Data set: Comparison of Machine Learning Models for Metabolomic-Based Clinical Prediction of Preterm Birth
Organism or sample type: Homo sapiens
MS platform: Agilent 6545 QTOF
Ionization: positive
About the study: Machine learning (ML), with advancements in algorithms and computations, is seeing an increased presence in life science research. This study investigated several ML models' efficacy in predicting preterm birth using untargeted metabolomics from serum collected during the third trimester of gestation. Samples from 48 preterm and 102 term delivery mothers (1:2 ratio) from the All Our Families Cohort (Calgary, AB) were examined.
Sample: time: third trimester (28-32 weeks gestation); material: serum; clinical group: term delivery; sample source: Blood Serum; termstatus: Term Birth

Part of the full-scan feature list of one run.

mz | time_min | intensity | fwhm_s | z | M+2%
325.161 | 8.92 | 2.5e2 | 2 | - | -
251.197 | 8.93 | 3.7e2 | 4 | - | -
276.195 | 8.93 | 3.5e2 | 2 | - | -
247.166 | 8.93 | 7.1e2 | 9 | - | -
607.401 | 8.93 | 6.6e2 | 9 | - | -
323.146 | 8.93 | 3.7e2 | 5 | - | -
299.080 | 8.94 | 7.0e2 | 4 | - | -
271.086 | 8.94 | 4.3e2 | 3 | - | -
238.111 | 8.94 | 4.0e2 | 2 | - | -
319.188 | 8.94 | 3.7e2 | 10 | - | -
311.145 | 8.94 | 2.5e2 | 5 | - | -
200.095 | 8.94 | 4.0e2 | 7 | - | -
281.209 | 8.94 | 3.0e2 | 3 | - | -
441.209 | 8.94 | 2.3e2 | 3 | - | -
241.178 | 8.95 | 1.0e3 | 4 | - | -
278.209 | 8.95 | 9.7e2 | 6 | - | -
425.214 | 8.97 | 1.0e3 | 3 | - | -
296.294 | 8.97 | 2.7e2 | 2 | - | -
380.255 | 8.97 | 6.7e2 | 9 | - | -
330.336 | 8.97 | 5.2e2 | 5 | - | -
162.906 | 8.97 | 2.8e2 | 4 | - | -
159.963 | 8.98 | 2.5e2 | 2 | - | -
119.086 | 8.99 | 4.6e2 | 3 | - | -
209.189 | 8.99 | 4.4e2 | 2 | - | -
395.230 | 8.99 | 3.7e2 | 3 | - | -
87.925 | 8.99 | 2.7e2 | 3 | - | -
514.315 | 8.99 | 6.2e2 | 4 | - | -
494.252 | 8.99 | 4.8e2 | 3 | - | -
851.395 | 8.99 | 3.2e2 | 1 | - | -
563.375 | 9.00 | 7.1e2 | 12 | - | -
68.495 | 9.00 | 2.8e2 | 1 | - | -
156.965 | 9.01 | 3.3e2 | 1 | - | -
89.008 | 9.02 | 3.1e2 | 2 | - | -
295.189 | 9.02 | 5.6e2 | 4 | - | -
253.631 | 9.03 | 8.1e2 | 4 | - | -
323.160 | 9.03 | 4.9e2 | 7 | - | -
200.094 | 9.03 | 2.7e2 | 4 | - | -
490.289 | 9.04 | 7.9e2 | 5 | - | -
176.143 | 9.05 | 1.1e3 | 4 | - | -
87.925 | 9.05 | 2.7e2 | 3 | - | -
476.294 | 9.06 | 4.1e2 | 12 | - | -
162.906 | 9.06 | 2.8e2 | 4 | - | -
329.229 | 9.07 | 3.3e2 | 3 | - | -
100.956 | 9.07 | 3.0e2 | 4 | - | -
290.208 | 9.07 | 2.7e2 | 2 | - | -
373.255 | 9.08 | 4.7e2 | 3 | - | -
296.294 | 9.09 | 2.9e2 | 8 | - | -
122.097 | 9.09 | 5.8e2 | 13 | - | -
68.495 | 9.09 | 3.7e2 | 3 | - | -
520.351 | 9.09 | 2.9e2 | 3 | - | -
140.951 | 9.09 | 2.9e2 | 3 | - | -
190.159 | 9.10 | 5.2e2 | 6 | - | -
156.966 | 9.10 | 2.6e2 | 4 | - | -
519.349 | 9.11 | 9.4e2 | 10 | - | -
251.163 | 9.11 | 3.7e2 | 3 | - | -
307.224 | 9.12 | 3.7e2 | 4 | - | -
495.128 | 9.12 | 3.3e2 | 5 | - | -
265.572 | 9.13 | 3.9e2 | 6 | - | -
89.008 | 9.13 | 2.9e2 | 7 | - | -
451.163 | 9.13 | 6.5e2 | 9 | - | -
454.282 | 9.13 | 5.2e2 | 12 | - | -
274.180 | 9.13 | 3.6e2 | 3 | - | -
78.999 | 9.14 | 2.5e2 | 2 | - | -
473.145 | 9.15 | 7.1e2 | 10 | - | -
162.906 | 9.15 | 3.0e2 | 2 | - | -
494.323 | 9.16 | 3.0e2 | 3 | - | -
518.323 | 9.16 | 7.0e2 | 5 | - | -
432.268 | 9.17 | 6.1e2 | 11 | 2 | -
425.213 | 9.17 | 5.6e2 | 5 | - | -
186.981 | 9.17 | 3.1e2 | 15 | - | -
200.094 | 9.19 | 3.6e2 | 8 | - | -
429.791 | 9.19 | 3.1e2 | 3 | - | -
100.957 | 9.20 | 2.9e2 | 4 | - | -
542.322 | 9.21 | 5.5e2 | 5 | - | -
337.234 | 9.21 | 7.9e2 | 4 | - | -
445.279 | 9.21 | 4.8e2 | 3 | - | -
475.323 | 9.23 | 9.2e2 | 10 | - | -
242.118 | 9.23 | 3.8e2 | 2 | - | -
235.167 | 9.23 | 3.5e2 | 4 | - | -
111.020 | 9.23 | 3.4e2 | 15 | - | -
397.254 | 9.25 | 3.4e2 | 3 | - | -
156.965 | 9.25 | 2.4e2 | 3 | - | -
410.256 | 9.25 | 6.9e2 | 11 | - | -
87.925 | 9.26 | 2.9e2 | 2 | - | -
439.229 | 9.26 | 7.0e2 | 4 | - | -
227.201 | 9.28 | 9.1e2 | 4 | - | -
282.278 | 9.28 | 2.6e2 | 3 | - | -
182.985 | 9.29 | 2.9e2 | 4 | - | -
279.098 | 9.29 | 3.3e2 | 2 | - | -
388.243 | 9.30 | 6.0e2 | 11 | - | -
305.208 | 9.30 | 4.8e2 | 6 | - | -
325.198 | 9.30 | 7.2e2 | 4 | - | -
100.956 | 9.31 | 3.1e2 | 2 | - | -
140.951 | 9.31 | 2.8e2 | 2 | - | -
92.503 | 9.32 | 3.6e2 | 21 | - | -
753.494 | 9.32 | 3.1e2 | 8 | - | -
431.297 | 9.33 | 5.9e2 | 7 | - | -
89.008 | 9.35 | 3.9e2 | 5 | - | -
266.639 | 9.35 | 8.3e2 | 5 | - | -
516.305 | 9.35 | 7.8e2 | 5 | - | -
365.171 | 9.37 | 1.1e3 | 4 | 1 | -
679.459 | 9.37 | 7.8e2 | 9 | - | -
383.166 | 9.37 | 7.0e2 | 6 | - | -
709.469 | 9.37 | 5.3e2 | 10 | - | -
549.341 | 9.38 | 3.9e2 | 8 | - | -
194.117 | 9.39 | 2.7e2 | 4 | - | -
415.210 | 9.39 | 2.7e2 | 2 | - | -
90.976 | 9.40 | 3.4e2 | 19 | - | -
162.906 | 9.41 | 3.9e2 | 13 | - | -
89.008 | 9.41 | 3.6e2 | 3 | - | -
92.005 | 9.41 | 2.7e2 | 3 | - | -
274.180 | 9.42 | 8.2e2 | 3 | - | -
527.329 | 9.42 | 4.8e2 | 14 | - | -
247.167 | 9.42 | 3.0e2 | 3 | - | -
228.101 | 9.43 | 3.4e2 | 2 | - | -
401.173 | 9.44 | 6.3e2 | 4 | - | -
259.167 | 9.44 | 6.2e2 | 10 | - | -
367.171 | 9.44 | 4.5e2 | 4 | - | -
336.194 | 9.44 | 3.8e2 | 1 | - | -
291.157 | 9.44 | 3.1e2 | 1 | - | -
366.165 | 9.44 | 6.1e2 | 4 | - | -
220.133 | 9.44 | 3.9e2 | 3 | - | -
161.096 | 9.45 | 9.7e2 | 3 | - | -
298.177 | 9.45 | 6.0e2 | 3 | - | -
178.089 | 9.45 | 5.2e2 | 4 | - | -
217.159 | 9.45 | 3.9e2 | 2 | - | -
485.145 | 9.46 | 3.4e2 | 3 | - | -
367.207 | 9.46 | 3.1e2 | 2 | - | -
505.315 | 9.46 | 5.9e2 | 14 | 2 | -
332.331 | 9.46 | 5.3e2 | 7 | - | -
329.207 | 9.46 | 2.9e2 | 4 | - | -
310.310 | 9.47 | 3.4e2 | 5 | - | -
478.291 | 9.47 | 4.2e2 | 3 | - | -
311.146 | 9.47 | 3.4e2 | 5 | - | -
665.443 | 9.48 | 7.1e2 | 10 | - | -
122.963 | 9.48 | 3.0e2 | 6 | - | -
89.008 | 9.49 | 3.5e2 | 3 | - | -
483.303 | 9.50 | 6.7e2 | 13 | - | -
372.346 | 9.50 | 5.3e2 | 5 | - | -
186.981 | 9.50 | 2.9e2 | 8 | - | -
319.224 | 9.51 | 4.0e2 | 5 | - | -
317.172 | 9.51 | 3.4e2 | 2 | - | -
359.218 | 9.52 | 8.6e2 | 3 | - | -
370.112 | 9.52 | 7.9e2 | 3 | - | -
305.208 | 9.52 | 5.4e2 | 18 | - | -
483.804 | 9.52 | 3.4e2 | 12 | - | -
332.138 | 9.52 | 3.7e2 | 2 | - | -
279.156 | 9.53 | 6.1e2 | 5 | - | -
274.090 | 9.53 | 4.5e2 | 3 | - | -
341.208 | 9.53 | 4.0e2 | 3 | - | -
480.825 | 9.54 | 4.2e2 | 9 | - | -
209.154 | 9.56 | 2.7e2 | 2 | - | -
200.201 | 9.56 | 5.0e2 | 3 | - | -
621.417 | 9.57 | 8.3e2 | 11 | 1 | -
357.278 | 9.57 | 4.2e2 | 4 | - | -
482.323 | 9.58 | 7.3e2 | 6 | - | -
458.812 | 9.58 | 5.1e2 | 11 | - | -
566.320 | 9.58 | 4.4e2 | 4 | - | -
260.639 | 9.58 | 3.9e2 | 4 | - | -
544.338 | 9.60 | 1.1e3 | 5 | 1 | -
383.166 | 9.60 | 5.3e2 | 7 | - | -
461.289 | 9.60 | 8.4e2 | 12 | - | -
291.646 | 9.61 | 4.4e2 | 3 | - | -
347.160 | 9.61 | 1.1e3 | 4 | - | -
111.020 | 9.62 | 4.4e2 | 33 | - | -
414.327 | 9.62 | 3.2e2 | 3 | - | -
311.145 | 9.62 | 3.1e2 | 12 | - | -
461.791 | 9.63 | 4.5e2 | 11 | - | -
313.097 | 9.63 | 3.6e2 | 2 | - | -
100.076 | 9.63 | 2.8e2 | 4 | - | -
600.376 | 9.63 | 3.2e2 | 6 | - | -
92.503 | 9.63 | 3.0e2 | 6 | - | -
138.980 | 9.64 | 2.6e2 | 3 | - | -
258.624 | 9.65 | 6.8e2 | 4 | - | -
284.331 | 9.65 | 1.0e3 | 13 | - | -
500.273 | 9.65 | 8.8e2 | 4 | - | -
367.172 | 9.65 | 2.5e2 | 6 | - | -
439.276 | 9.66 | 9.0e2 | 12 | 2 | -
526.295 | 9.66 | 8.2e2 | 4 | - | -
291.231 | 9.66 | 5.4e2 | 3 | - | -
179.106 | 9.66 | 5.0e2 | 3 | - | -
577.390 | 9.66 | 9.7e2 | 9 | - | -
436.799 | 9.67 | 5.0e2 | 9 | - | -
186.981 | 9.67 | 3.1e2 | 11 | - | -
524.273 | 9.67 | 5.6e2 | 3 | - | -
89.008 | 9.67 | 3.3e2 | 3 | - | -
414.327 | 9.67 | 2.8e2 | 2 | - | -
270.623 | 9.68 | 3.7e2 | 3 | - | -
140.951 | 9.69 | 3.6e2 | 15 | - | -
303.647 | 9.70 | 3.1e2 | 3 | - | -
578.363 | 9.71 | 4.3e2 | 10 | - | -
569.341 | 9.71 | 3.2e2 | 3 | - | -
347.217 | 9.71 | 3.0e2 | 3 | - | -
162.905 | 9.71 | 2.8e2 | 9 | - | -
200.201 | 9.71 | 6.2e2 | 5 | - | -
271.657 | 9.71 | 3.4e2 | 4 | - | -
358.366 | 9.71 | 3.1e2 | 4 | - | -
289.631 | 9.72 | 7.5e2 | 4 | - | -
600.278 | 9.72 | 3.9e2 | 3 | - | -
288.134 | 9.72 | 3.3e2 | 2 | - | -
590.320 | 9.73 | 6.0e2 | 3 | - | -
619.256 | 9.73 | 5.5e2 | 4 | - | -
811.537 | 9.73 | 2.7e2 | 5 | - | -
287.131 | 9.73 | 9.6e2 | 5 | - | -
604.290 | 9.73 | 8.6e2 | 6 | - | -
627.296 | 9.73 | 7.4e2 | 4 | - | -
558.292 | 9.73 | 3.4e2 | 1 | - | -
548.298 | 9.73 | 2.8e2 | 2 | - | -
610.308 | 9.74 | 9.4e2 | 4 | 1 | -
287.633 | 9.74 | 9.0e2 | 5 | - | -
642.246 | 9.74 | 4.1e2 | 3 | - | -
621.281 | 9.74 | 3.3e2 | 4 | - | -
551.311 | 9.75 | 4.9e2 | 4 | - | -
556.349 | 9.76 | 5.7e2 | 13 | - | -
299.218 | 9.77 | 5.1e2 | 5 | - | -
107.966 | 9.77 | 2.8e2 | 4 | - | -
417.263 | 9.78 | 8.7e2 | 12 | - | -
219.196 | 9.78 | 5.1e2 | 4 | - | -
291.192 | 9.78 | 3.5e2 | 5 | - | -
307.166 | 9.79 | 4.4e2 | 3 | - | -
314.341 | 9.79 | 4.4e2 | 11 | - | -
417.764 | 9.79 | 3.7e2 | 11 | - | -
553.871 | 9.79 | 3.3e2 | 4 | - | -
273.109 | 9.80 | 9.1e2 | 4 | - | -
411.270 | 9.80 | 4.5e2 | 2 | - | -
89.008 | 9.80 | 2.9e2 | 3 | - | -
533.364 | 9.81 | 8.4e2 | 9 | 1 | -
414.786 | 9.81 | 3.8e2 | 9 | - | -
556.851 | 9.81 | 3.2e2 | 6 | - | -
311.145 | 9.81 | 3.1e2 | 10 | - | -
454.291 | 9.82 | 8.4e2 | 4 | - | -
476.273 | 9.82 | 3.7e2 | 2 | - | -
348.164 | 9.82 | 3.0e2 | 3 | - | -
249.183 | 9.82 | 3.8e2 | 7 | - | -
377.172 | 9.82 | 3.3e2 | 4 | - | -
279.194 | 9.84 | 6.0e2 | 4 | - | -
130.159 | 9.84 | 2.7e2 | 3 | - | -
767.510 | 9.85 | 4.4e2 | 10 | - | -
395.752 | 9.85 | 3.6e2 | 7 | - | -
534.337 | 9.85 | 7.6e2 | 10 | - | -
107.966 | 9.85 | 4.9e2 | 18 | - | -
531.858 | 9.85 | 4.3e2 | 12 | - | -
162.906 | 9.85 | 3.2e2 | 17 | - | -
92.503 | 9.86 | 4.0e2 | 28 | - | -
90.976 | 9.86 | 3.0e2 | 10 | - | -
395.250 | 9.87 | 7.2e2 | 10 | - | -
101.071 | 9.87 | 3.2e2 | 6 | - | -
100.076 | 9.87 | 2.8e2 | 3 | - | -
112.956 | 9.88 | 2.3e2 | 4 | - | -
737.500 | 9.89 | 4.8e2 | 11 | - | -
339.214 | 9.89 | 4.6e2 | 3 | - | -
89.008 | 9.89 | 2.6e2 | 4 | - | -
91.008 | 9.90 | 7.9e2 | 166 | - | -
140.952 | 9.91 | 3.9e2 | 5 | - | -
105.953 | 9.92 | 2.7e2 | 3 | - | -
512.323 | 9.92 | 8.0e2 | 14 | - | -
534.838 | 9.92 | 3.6e2 | 11 | - | -
509.846 | 9.93 | 4.4e2 | 14 | - | -
723.484 | 9.94 | 6.4e2 | 10 | - | -
315.195 | 9.95 | 6.1e2 | 4 | - | -
274.180 | 9.95 | 5.9e2 | 4 | - | -
197.594 | 9.95 | 5.4e2 | 3 | - | -
332.137 | 9.95 | 3.4e2 | 2 | - | -
218.106 | 9.96 | 5.7e2 | 3 | - | -
393.158 | 9.97 | 9.5e2 | 4 | - | -
249.184 | 9.97 | 6.9e2 | 6 | - | -
332.221 | 9.97 | 5.5e2 | 4 | - | -
512.825 | 9.97 | 4.8e2 | 13 | - | -
546.354 | 9.97 | 3.9e2 | 4 | - | -
194.593 | 9.97 | 1.0e3 | 4 | - | -
161.096 | 9.97 | 9.9e2 | 4 | - | -
206.102 | 9.97 | 9.1e2 | 5 | - | -
489.338 | 9.97 | 4.8e2 | 9 | - | -
328.178 | 9.97 | 4.5e2 | 3 | - | -
99.969 | 9.97 | 2.6e2 | 3 | - | -
215.107 | 9.98 | 1.0e3 | 4 | 2 | -
449.148 | 9.98 | 6.1e2 | 4 | - | -
370.258 | 9.98 | 6.0e2 | 3 | - | -
182.961 | 9.98 | 2.8e2 | 2 | - | -
487.832 | 9.98 | 5.1e2 | 13 | - | -
100.076 | 9.99 | 3.0e2 | 3 | - | -
101.071 | 10.00 | 2.8e2 | 2 | - | -
490.310 | 10.00 | 1.0e3 | 13 | - | -
100.956 | 10.01 | 4.1e2 | 22 | - | -
490.812 | 10.03 | 5.5e2 | 13 | - | -
70.991 | 10.03 | 9.9e2 | 170 | - | -
498.256 | 10.03 | 5.1e2 | 5 | - | -
267.136 | 10.03 | 3.3e2 | 2 | - | -
629.396 | 10.03 | 2.9e2 | 5 | - | -
539.318 | 10.04 | 4.6e2 | 4 | - | -
92.006 | 10.04 | 3.1e2 | 9 | - | -
679.459 | 10.04 | 7.1e2 | 9 | - | -
269.208 | 10.04 | 3.4e2 | 6 | - | -
327.192 | 10.05 | 4.6e2 | 4 | - | -
607.384 | 10.06 | 4.3e2 | 10 | - | -
305.209 | 10.06 | 3.0e2 | 1 | - | -
429.143 | 10.06 | 7.6e2 | 4 | - | -
90.976 | 10.07 | 3.4e2 | 9 | - | -
89.008 | 10.08 | 3.2e2 | 7 | - | -
101.071 | 10.08 | 2.5e2 | 2 | - | -
465.819 | 10.09 | 5.0e2 | 11 | - | -
468.297 | 10.09 | 1.1e3 | 12 | 2 | -
680.462 | 10.10 | 2.9e2 | 3 | - | -
467.260 | 10.11 | 6.8e2 | 4 | - | -
276.633 | 10.11 | 5.5e2 | 7 | - | -
295.644 | 10.12 | 6.4e2 | 5 | - | -
298.145 | 10.12 | 6.2e2 | 6 | - | -
595.256 | 10.12 | 4.2e2 | 6 | - | -
269.644 | 10.12 | 3.1e2 | 4 | - | -
297.648 | 10.13 | 4.4e2 | 6 | - | -
296.146 | 10.13 | 5.6e2 | 6 | - | -
597.280 | 10.13 | 4.0e2 | 5 | - | -
585.873 | 10.13 | 3.7e2 | 9 | - | -
580.291 | 10.14 | 9.2e2 | 7 | - | -
603.297 | 10.14 | 8.0e2 | 4 | - | -
576.279 | 10.14 | 4.6e2 | 5 | - | -
534.293 | 10.14 | 3.6e2 | 2 | - | -
524.298 | 10.14 | 3.5e2 | 4 | - | -
586.308 | 10.14 | 1.1e3 | 4 | 1 | -
267.172 | 10.15 | 6.1e2 | 4 | - | -
292.654 | 10.16 | 7.7e2 | 6 | - | -
400.377 | 10.16 | 6.4e2 | 5 | - | -
585.370 | 10.16 | 4.6e2 | 15 | - | -
311.146 | 10.20 | 3.3e2 | 5 | - | -
314.341 | 10.20 | 3.3e2 | 8 | - | -
224.164 | 10.20 | 2.5e2 | 2 | - | -
446.284 | 10.20 | 1.1e3 | 12 | 2 | -
99.969 | 10.20 | 2.4e2 | 2 | - | -
443.806 | 10.21 | 4.8e2 | 13 | - | -
635.432 | 10.21 | 6.0e2 | 10 | - | -
563.357 | 10.22 | 6.9e2 | 11 | 2 | -
382.403 | 10.22 | 2.7e2 | 3 | - | -
139.987 | 10.22 | 2.6e2 | 2 | - | -
343.223 | 10.23 | 4.6e2 | 3 | - | -
269.208 | 10.24 | 2.9e2 | 2 | - | -
560.879 | 10.24 | 3.5e2 | 8 | - | -
319.224 | 10.25 | 6.7e2 | 7 | - | -
544.336 | 10.26 | 4.8e2 | 5 | - | -
280.655 | 10.26 | 5.2e2 | 5 | - | -
345.166 | 10.26 | 4.0e2 | 3 | - | -
421.794 | 10.27 | 3.8e2 | 8 | - | -
538.866 | 10.29 | 4.4e2 | 12 | - | -
541.344 | 10.30 | 8.4e2 | 11 | - | -
141.958 | 10.30 | 4.1e2 | 17 | - | -
204.139 | 10.30 | 5.3e2 | 4 | - | -
424.773 | 10.30 | 4.1e2 | 9 | - | -
243.136 | 10.30 | 4.0e2 | 11 | - | -
96.960 | 10.30 | 2.9e2 | 5 | - | -
541.846 | 10.31 | 5.2e2 | 13 | - | -
99.969 | 10.31 | 3.0e2 | 5 | - | -
424.271 | 10.32 | 9.9e2 | 11 | - | -
92.006 | 10.32 | 3.4e2 | 6 | - | -
539.368 | 10.32 | 2.4e2 | 2 | - | -
89.008 | 10.33 | 2.8e2 | 3 | - | -
224.164 | 10.34 | 2.9e2 | 7 | - | -
502.289 | 10.35 | 6.2e2 | 4 | - | -
259.631 | 10.35 | 3.3e2 | 3 | - | -
201.976 | 10.35 | 2.7e2 | 3 | - | -
92.503 | 10.36 | 3.8e2 | 5 | - | -
198.602 | 10.36 | 3.8e2 | 3 | - | -
139.987 | 10.36 | 3.3e2 | 8 | - | -
439.300 | 10.36 | 2.8e2 | 3 | - | -
399.174 | 10.37 | 5.3e2 | 4 | - | -
393.158 | 10.37 | 3.1e2 | 2 | - | -
157.575 | 10.37 | 2.8e2 | 2 | - | -
591.406 | 10.37 | 4.8e2 | 12 | - | -
460.278 | 10.37 | 3.9e2 | 3 | - | -
354.262 | 10.38 | 3.8e2 | 2 | - | -
249.184 | 10.39 | 5.4e2 | 4 | - | -
99.969 | 10.39 | 4.2e2 | 6 | - | -
130.160 | 10.39 | 2.8e2 | 5 | - | -
138.979 | 10.39 | 2.6e2 | 4 | - | -
533.364 | 10.40 | 3.6e2 | 2 | - | -
365.135 | 10.40 | 7.1e2 | 4 | - | -
285.153 | 10.40 | 6.4e2 | 4 | - | -
531.351 | 10.40 | 5.6e2 | 4 | - | -
795.542 | 10.40 | 3.6e2 | 8 | - | -
312.361 | 10.41 | 5.2e2 | 20 | - | -
548.377 | 10.41 | 4.5e2 | 3 | - | -
434.255 | 10.41 | 3.4e2 | 2 | - | -
489.338 | 10.42 | 4.4e2 | 3 | - | -
224.164 | 10.42 | 3.2e2 | 6 | - | -
516.853 | 10.42 | 4.2e2 | 12 | - | -
263.198 | 10.43 | 1.0e3 | 5 | - | -
247.227 | 10.43 | 3.9e2 | 2 | - | -
445.312 | 10.44 | 8.5e2 | 4 | - | -
402.258 | 10.44 | 6.1e2 | 13 | - | -
606.306 | 10.45 | 3.0e2 | 3 | - | -
409.265 | 10.46 | 4.7e2 | 13 | - | -
517.354 | 10.46 | 2.7e2 | 4 | - | -
289.641 | 10.46 | 6.3e2 | 6 | - | -
126.965 | 10.46 | 2.7e2 | 3 | - | -
519.833 | 10.47 | 5.2e2 | 12 | - | -
636.405 | 10.47 | 3.3e2 | 6 | - | -
290.640 | 10.47 | 3.3e2 | 3 | - | -
139.987 | 10.47 | 2.9e2 | 9 | - | -
104.107 | 10.47 | 5.9e2 | 5 | - | -
757.469 | 10.47 | 4.3e2 | 3 | - | -
781.526 | 10.47 | 3.7e2 | 10 | - | -
101.071 | 10.48 | 3.4e2 | 10 | - | -
